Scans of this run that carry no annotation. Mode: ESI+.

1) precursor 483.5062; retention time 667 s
483.5061 <51>, 481.5184 <40>, 480.5151 <100>, 283.2615 <14>, 283.1732 <7>, 277.2145 <5>, 263.2343 <3>, 256.2611 <4>, 244.2609 <4>, 226.2496 <9>, 177.1073 <5>, 170.1127 <4>, 133.0805 <5>

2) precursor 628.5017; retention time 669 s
415.2540 <13>, 336.2498 <18>, 334.2337 <15>, 332.2180 <6>, 320.2529 <6>, 319.2423 <18>, 318.2386 <100>, 280.2620 <7>, 279.2293 <8>, 221.1345 <7>, 220.1268 <6>, 195.1337 <7>, 177.1075 <28>, 133.0803 <24>

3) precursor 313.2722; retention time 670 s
275.1978 <4>, 257.2642 <16>, 256.2609 <100>, 255.2298 <6>, 247.2026 <12>, 179.1383 <3>, 169.1173 <3>, 135.1117 <4>

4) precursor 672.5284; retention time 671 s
459.2797 <43>, 378.2234 <27>, 366.2614 <59>, 364.2444 <43>, 350.2290 <28>, 334.2332 <50>, 332.2187 <30>, 318.2383 <96>, 302.2440 <100>, 280.2618 <40>, 263.2349 <27>, 245.2235 <26>, 177.1077 <98>, 133.0803 <97>

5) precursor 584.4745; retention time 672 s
372.2296 <12>, 371.2269 <64>, 327.1989 <20>, 318.2389 <20>, 290.2063 <14>, 288.2517 <9>, 283.1734 <14>, 256.2606 <27>, 239.1464 <8>, 221.1344 <16>, 178.1106 <8>, 177.1074 <82>, 155.1008 <11>, 133.0805 <100>

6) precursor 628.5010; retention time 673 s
415.2539 <10>, 336.2499 <17>, 334.2342 <15>, 332.2188 <6>, 319.2423 <17>, 318.2391 <100>, 280.2605 <7>, 279.2300 <7>, 263.2349 <8>, 261.2193 <6>, 221.1348 <6>, 195.1337 <10>, 177.1075 <26>, 133.0805 <19>

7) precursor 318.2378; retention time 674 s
318.2382 <7>, 298.2717 <5>, 280.2607 <5>, 257.2653 <20>, 256.2605 <100>, 256.2339 <3>, 255.2286 <14>, 244.0455 <4>, 219.1701 <7>, 183.9960 <4>, 170.0064 <3>, 155.9902 <4>, 147.1112 <3>, 121.0958 <3>

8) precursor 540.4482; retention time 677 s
327.2001 <83>, 284.2923 <13>, 283.2805 <12>, 283.2611 <13>, 283.1734 <22>, 282.2771 <55>, 280.2622 <12>, 257.2638 <16>, 256.2611 <84>, 239.1455 <20>, 221.1343 <17>, 210.1060 <16>, 177.1076 <85>, 133.0806 <100>

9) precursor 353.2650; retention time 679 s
350.2301 <50>, 310.1682 <28>, 282.2768 <21>, 275.1992 <31>, 262.1386 <22>, 254.8658 <20>, 250.1380 <20>, 248.1221 <60>, 236.1229 <100>, 234.1061 <19>, 222.1066 <60>, 194.1107 <89>, 170.9900 <23>, 137.1017 <22>

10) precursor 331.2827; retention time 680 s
282.2775 <43>, 240.2648 <59>, 220.1275 <100>, 206.1099 <36>, 184.0228 <49>, 179.1380 <43>, 171.0137 <35>, 165.1232 <41>, 149.1272 <48>, 139.1058 <32>, 135.1119 <49>, 133.0953 <44>, 121.0956 <32>, 119.0808 <31>

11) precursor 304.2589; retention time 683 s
302.2635 <20>, 301.1626 <12>, 268.2614 <10>, 220.1272 <10>, 217.1005 <9>, 215.1237 <10>, 212.2337 <100>, 179.1013 <11>, 173.1295 <11>, 161.1278 <20>, 161.0924 <12>, 135.0753 <9>, 133.0958 <16>, 113.0554 <9>

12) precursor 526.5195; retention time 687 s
526.5209 <100>, 507.5345 <3>, 506.5307 <9>, 327.1994 <3>, 288.2870 <5>, 284.2643 <17>, 283.2609 <82>, 271.2799 <18>, 270.2768 <87>, 268.2979 <4>, 242.2440 <3>, 177.1077 <5>, 133.0803 <6>

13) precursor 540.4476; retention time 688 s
327.1991 <10>, 326.3034 <15>, 302.2664 <6>, 284.2910 <6>, 284.2581 <17>, 283.2608 <46>, 282.2772 <49>, 265.2502 <7>, 257.2641 <22>, 256.2607 <100>, 247.2394 <8>, 241.2127 <16>, 177.1075 <17>, 133.0805 <23>

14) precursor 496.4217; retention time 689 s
496.4215 <41>, 494.5299 <8>, 481.4016 <5>, 480.3986 <28>, 479.3951 <100>, 329.3037 <5>, 296.2559 <4>, 294.2404 <4>, 285.2768 <6>, 284.1765 <8>, 283.1730 <76>, 280.2612 <9>, 218.1348 <5>, 177.1076 <7>

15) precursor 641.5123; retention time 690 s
319.2430 <16>, 318.2387 <100>, 311.2928 <17>, 302.2437 <16>, 283.2613 <24>, 280.2614 <59>, 279.2294 <18>, 263.2344 <60>, 245.2236 <39>, 220.1274 <33>, 194.1105 <17>, 172.1286 <15>, 170.1129 <20>, 155.1016 <46>

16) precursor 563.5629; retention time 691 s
504.5158 <6>, 284.2921 <12>, 283.2803 <17>, 282.2770 <100>, 266.2815 <6>, 266.2533 <5>, 265.2504 <25>, 248.2425 <5>, 247.2392 <25>, 149.1270 <3>

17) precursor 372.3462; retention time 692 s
370.4305 <6>, 370.3010 <24>, 369.4278 <29>, 369.2970 <100>, 368.4244 <63>, 368.3886 <9>, 354.3358 <14>, 325.3279 <9>, 324.3246 <40>, 312.2965 <16>, 311.2929 <65>, 284.2641 <8>, 283.2613 <34>, 268.2609 <10>

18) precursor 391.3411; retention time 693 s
389.2553 <39>, 388.3934 <38>, 352.3931 <49>, 346.1994 <29>, 296.3290 <66>, 268.2617 <31>, 256.2607 <49>, 195.1187 <57>, 170.0043 <36>, 158.1491 <100>, 156.1335 <55>, 154.1178 <29>, 149.0190 <34>, 133.0805 <88>

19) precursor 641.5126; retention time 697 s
334.2336 <18>, 319.2421 <19>, 318.2393 <100>, 311.2931 <28>, 283.2607 <25>, 281.2649 <17>, 280.2614 <89>, 279.2300 <20>, 263.2350 <71>, 245.2236 <58>, 220.1273 <23>, 172.1290 <20>, 170.1130 <29>, 155.1021 <27>

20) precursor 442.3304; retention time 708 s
438.4663 <14>, 354.1760 <17>, 353.6768 <45>, 353.1791 <45>, 352.6773 <100>, 270.2417 <15>, 184.1647 <24>, 172.0220 <12>, 170.0067 <18>, 160.0555 <18>, 158.1483 <13>, 156.1333 <71>, 155.1017 <14>, 133.0801 <14>

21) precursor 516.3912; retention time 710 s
500.3849 <3>, 499.3837 <18>, 498.3804 <58>, 312.2962 <23>, 311.2930 <100>, 282.2771 <9>, 280.2613 <6>, 232.1146 <7>, 214.1037 <17>, 196.0924 <5>

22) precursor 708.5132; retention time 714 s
665.4627 <5>, 664.4587 <18>, 663.4563 <43>, 609.3989 <9>, 608.3965 <44>, 607.3931 <100>, 553.3364 <6>, 552.3337 <34>, 551.3306 <97>, 496.2710 <11>, 495.2674 <36>, 366.2609 <10>, 291.2312 <5>, 194.1105 <4>

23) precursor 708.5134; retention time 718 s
665.4639 <5>, 664.4594 <18>, 663.4567 <40>, 609.4008 <9>, 608.3970 <43>, 607.3936 <100>, 553.3369 <8>, 552.3340 <33>, 551.3305 <91>, 496.2706 <11>, 495.2677 <35>, 366.2603 <6>, 318.2387 <3>, 311.2930 <4>

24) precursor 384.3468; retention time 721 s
382.4038 <94>, 338.3405 <100>, 324.3243 <47>, 321.3137 <56>, 303.3035 <95>, 241.0177 <55>, 208.9918 <49>, 190.1543 <49>, 190.0821 <62>, 163.1429 <43>, 149.1268 <62>, 144.1328 <62>, 135.1121 <58>, 121.0956 <33>

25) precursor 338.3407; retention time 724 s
336.2498 <29>, 295.2733 <33>, 278.2455 <47>, 261.2187 <51>, 256.2601 <28>, 243.2070 <28>, 240.2288 <37>, 220.1266 <100>, 206.1111 <41>, 153.1229 <28>, 149.1272 <26>, 149.0907 <34>, 145.0967 <37>, 135.1116 <45>

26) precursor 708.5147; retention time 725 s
665.4621 <5>, 664.4592 <19>, 663.4557 <43>, 609.4001 <10>, 608.3960 <46>, 607.3929 <99>, 553.3380 <6>, 552.3330 <35>, 551.3295 <100>, 496.2703 <12>, 495.2668 <38>, 366.2608 <6>, 311.2929 <4>, 291.2299 <3>

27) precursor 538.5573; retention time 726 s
538.5574 <46>, 536.5751 <5>, 535.5660 <7>, 535.3254 <5>, 534.5626 <9>, 312.2963 <10>, 311.2928 <48>, 296.3292 <7>, 283.2616 <3>, 282.2770 <6>, 273.2965 <6>, 272.2927 <28>, 255.2849 <19>, 254.2815 <100>

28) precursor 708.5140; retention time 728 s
665.4615 <4>, 664.4601 <19>, 663.4559 <43>, 609.3995 <8>, 608.3965 <45>, 607.3932 <100>, 553.3372 <7>, 552.3336 <35>, 551.3302 <90>, 496.2714 <11>, 495.2673 <34>, 366.2607 <10>, 291.2298 <6>, 283.2609 <5>

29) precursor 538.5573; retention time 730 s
538.5571 <46>, 536.5751 <3>, 535.5656 <5>, 534.5620 <7>, 312.2964 <10>, 311.2927 <48>, 296.3290 <5>, 282.2767 <5>, 273.2959 <6>, 272.2927 <29>, 255.2849 <18>, 254.2814 <100>

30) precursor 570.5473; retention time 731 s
570.5475 <14>, 435.2424 <4>, 433.2464 <6>, 341.3039 <7>, 312.2957 <19>, 311.2927 <85>, 284.2924 <5>, 284.2639 <19>, 283.2610 <100>

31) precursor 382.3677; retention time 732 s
382.3675 <50>, 341.3022 <4>, 341.1976 <5>, 336.2493 <5>, 324.3249 <5>, 308.1988 <3>, 283.2616 <3>, 256.2614 <11>, 241.0185 <4>, 208.9916 <4>, 190.1553 <6>, 190.0819 <11>, 145.1361 <9>, 144.1330 <100>

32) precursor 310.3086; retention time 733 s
310.3083 <26>, 270.2776 <19>, 269.3003 <19>, 268.2976 <100>, 247.2026 <52>, 226.2496 <16>, 165.1221 <17>, 163.1432 <27>, 153.1218 <19>, 149.1270 <57>, 139.1060 <23>, 135.1115 <58>, 125.0905 <19>, 121.0959 <59>

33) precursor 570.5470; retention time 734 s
570.5480 <14>, 312.2961 <17>, 311.2928 <82>, 284.2920 <5>, 284.2640 <19>, 283.2612 <100>

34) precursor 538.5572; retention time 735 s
538.5574 <47>, 536.5752 <9>, 535.5660 <16>, 535.3273 <8>, 534.5629 <19>, 312.2966 <11>, 311.2929 <55>, 297.3326 <6>, 296.3293 <15>, 282.2771 <11>, 273.2962 <5>, 272.2929 <30>, 255.2850 <21>, 254.2816 <100>

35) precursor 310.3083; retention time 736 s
310.3084 <27>, 270.2769 <40>, 268.2978 <85>, 256.2610 <25>, 248.2064 <26>, 247.2026 <100>, 179.1381 <25>, 165.1221 <26>, 163.1425 <28>, 149.1272 <46>, 149.0903 <31>, 139.1063 <28>, 135.1112 <69>, 121.0960 <64>

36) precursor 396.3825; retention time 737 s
396.3834 <30>, 394.3672 <4>, 393.2088 <6>, 311.2935 <10>, 257.2639 <9>, 256.2609 <51>, 159.1522 <10>, 158.1490 <100>, 157.1364 <4>, 156.1333 <50>, 138.1223 <3>

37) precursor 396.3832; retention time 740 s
396.3835 <30>, 393.2088 <4>, 311.2925 <5>, 257.2641 <10>, 256.2609 <57>, 159.1526 <9>, 158.1490 <100>, 156.1332 <33>

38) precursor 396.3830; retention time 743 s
396.3835 <28>, 257.2641 <6>, 256.2609 <37>, 159.1523 <10>, 158.1489 <100>, 156.1332 <8>

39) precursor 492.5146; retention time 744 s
492.5153 <100>, 478.4997 <4>, 283.1730 <3>, 269.3015 <7>, 268.2980 <39>, 256.2607 <10>, 255.2849 <15>, 254.2816 <74>, 242.2810 <6>, 242.2445 <3>, 239.2337 <5>, 225.2178 <3>, 210.1063 <3>, 133.0803 <2>

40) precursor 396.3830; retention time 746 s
396.3834 <29>, 257.2642 <6>, 256.2608 <38>, 159.1523 <10>, 158.1490 <100>, 156.1334 <7>

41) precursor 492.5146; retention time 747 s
492.5148 <100>, 478.4988 <4>, 269.3009 <7>, 268.2975 <39>, 256.2607 <9>, 255.2847 <15>, 254.2814 <79>, 242.2809 <5>, 242.2446 <3>, 239.2336 <5>, 225.2177 <3>, 210.1061 <2>

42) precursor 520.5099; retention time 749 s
520.5100 <17>, 518.3752 <6>, 517.3724 <17>, 504.5146 <12>, 284.2920 <13>, 283.2805 <14>, 282.3130 <9>, 282.2772 <75>, 280.2614 <15>, 269.3011 <19>, 268.2976 <100>, 266.2821 <10>, 256.2604 <5>, 182.1858 <7>

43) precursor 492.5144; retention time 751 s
492.5150 <100>, 478.4989 <3>, 269.3010 <6>, 268.2975 <36>, 256.2607 <9>, 255.2850 <14>, 254.2814 <77>, 242.2810 <3>, 242.2443 <3>, 239.2334 <5>, 225.2174 <3>

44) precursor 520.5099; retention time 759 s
520.5104 <12>, 517.3727 <15>, 504.5154 <15>, 396.3833 <7>, 347.1761 <10>, 284.2921 <14>, 283.2805 <18>, 282.3133 <9>, 282.2772 <100>, 269.3011 <7>, 268.2978 <45>, 266.2818 <10>, 170.1493 <8>, 154.1538 <7>

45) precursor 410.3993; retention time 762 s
410.3996 <14>, 366.3734 <3>, 256.2603 <7>, 174.1440 <11>, 173.1679 <12>, 172.1648 <100>, 170.1492 <5>, 156.1332 <17>

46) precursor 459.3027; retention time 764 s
457.3507 <78>, 457.3141 <12>, 457.2782 <9>, 455.4938 <6>, 348.1796 <22>, 347.1761 <96>, 292.1158 <17>, 291.1124 <100>, 236.0521 <5>, 235.0486 <40>

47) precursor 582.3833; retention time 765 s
580.3569 <34>, 579.4990 <13>, 579.3531 <100>, 530.3778 <16>, 474.3143 <36>, 371.2274 <16>, 347.1756 <19>, 311.2925 <36>, 298.3085 <32>, 282.2769 <15>, 177.1077 <24>, 133.0802 <16>, 124.0815 <80>, 122.0909 <35>

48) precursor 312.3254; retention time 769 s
312.3245 <100>, 293.2086 <8>, 255.2298 <16>, 247.2027 <27>, 179.1391 <8>, 169.1176 <7>, 165.1228 <8>, 163.1073 <9>, 149.0904 <10>, 145.0952 <6>, 135.1117 <11>, 133.0957 <9>, 131.0807 <8>, 123.1116 <6>

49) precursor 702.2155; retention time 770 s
429.0891 <19>, 371.1012 <12>, 359.0277 <13>, 357.0672 <18>, 356.0698 <31>, 355.0692 <100>, 342.0169 <10>, 341.0172 <30>, 299.0594 <10>, 297.0805 <8>, 285.0071 <8>, 281.0495 <29>, 266.9972 <14>, 223.0600 <30>

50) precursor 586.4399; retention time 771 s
583.5884 <10>, 582.5857 <9>, 531.3815 <17>, 530.3777 <44>, 475.3174 <30>, 474.3143 <100>, 418.2513 <15>, 371.2275 <13>, 311.2931 <14>, 298.3088 <11>, 298.2719 <9>, 270.2414 <11>, 177.1073 <22>, 133.0803 <27>

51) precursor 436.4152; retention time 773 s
433.2841 <4>, 433.2549 <6>, 352.1764 <3>, 256.2605 <6>, 239.1458 <9>, 200.1960 <4>, 199.1841 <15>, 198.1812 <100>, 196.1657 <4>, 195.1167 <4>, 180.1698 <3>, 177.1068 <5>, 170.0071 <3>, 133.0804 <8>

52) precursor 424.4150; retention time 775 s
424.4161 <10>, 256.2611 <12>, 187.1840 <11>, 186.1809 <100>

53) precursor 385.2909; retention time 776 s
385.2922 <100>, 383.3119 <3>, 383.2759 <4>, 383.2385 <2>, 382.4032 <3>, 296.3277 <2>, 256.2602 <2>, 245.2226 <2>, 191.0858 <2>, 190.1558 <2>, 190.0827 <5>, 184.0221 <2>, 144.1336 <3>, 122.0911 <3>

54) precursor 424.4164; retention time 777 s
424.4164 <10>, 256.2610 <19>, 195.1185 <4>, 187.1839 <13>, 186.1808 <100>, 184.1644 <5>, 184.0214 <3>, 170.0065 <4>, 133.0802 <4>

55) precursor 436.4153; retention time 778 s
433.2823 <8>, 433.2580 <11>, 352.1767 <12>, 244.2596 <6>, 239.1459 <13>, 227.1972 <6>, 200.1963 <19>, 199.1835 <15>, 198.1811 <100>, 195.1189 <9>, 172.0221 <5>, 158.0061 <4>, 151.0916 <4>, 133.0804 <16>

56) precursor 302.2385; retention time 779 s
300.3176 <7>, 300.2864 <7>, 300.2649 <6>, 299.3115 <23>, 299.1799 <18>, 299.1420 <8>, 298.3083 <44>, 275.1077 <6>, 255.1532 <14>, 254.2437 <7>, 247.2395 <7>, 213.2364 <15>, 212.2333 <100>, 147.1108 <8>

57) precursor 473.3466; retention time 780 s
473.3456 <100>, 471.3665 <4>, 471.3304 <10>, 471.2937 <4>, 470.4715 <1>, 470.3922 <1>, 469.3872 <1>, 347.1767 <2>, 270.2406 <2>, 268.2975 <7>, 256.2601 <3>, 240.2654 <18>, 239.2349 <1>, 238.2498 <5>

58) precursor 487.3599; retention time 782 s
487.3618 <100>, 485.3821 <6>, 485.3468 <5>, 485.3085 <2>, 484.5233 <2>, 484.3708 <1>, 483.5245 <10>, 483.3656 <1>, 291.2293 <1>, 254.2812 <3>, 247.2027 <1>, 210.1069 <2>, 177.1077 <1>, 133.0804 <1>

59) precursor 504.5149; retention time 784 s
504.5153 <4>, 269.3010 <17>, 268.2974 <100>, 266.2819 <12>, 256.2608 <7>, 239.2337 <6>

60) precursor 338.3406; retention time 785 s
336.2501 <56>, 320.3304 <37>, 296.3301 <65>, 278.2450 <40>, 220.1268 <75>, 181.1551 <34>, 169.1176 <34>, 163.1432 <59>, 153.1223 <58>, 149.1273 <100>, 139.1064 <46>, 135.1115 <99>, 123.1119 <46>, 121.0963 <64>

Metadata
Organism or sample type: Aspergillus oryzae
Instrument: impact II
Medium: YPD
Strain: RIB40
Project: Aspergillus oryzae RIB40 in different media
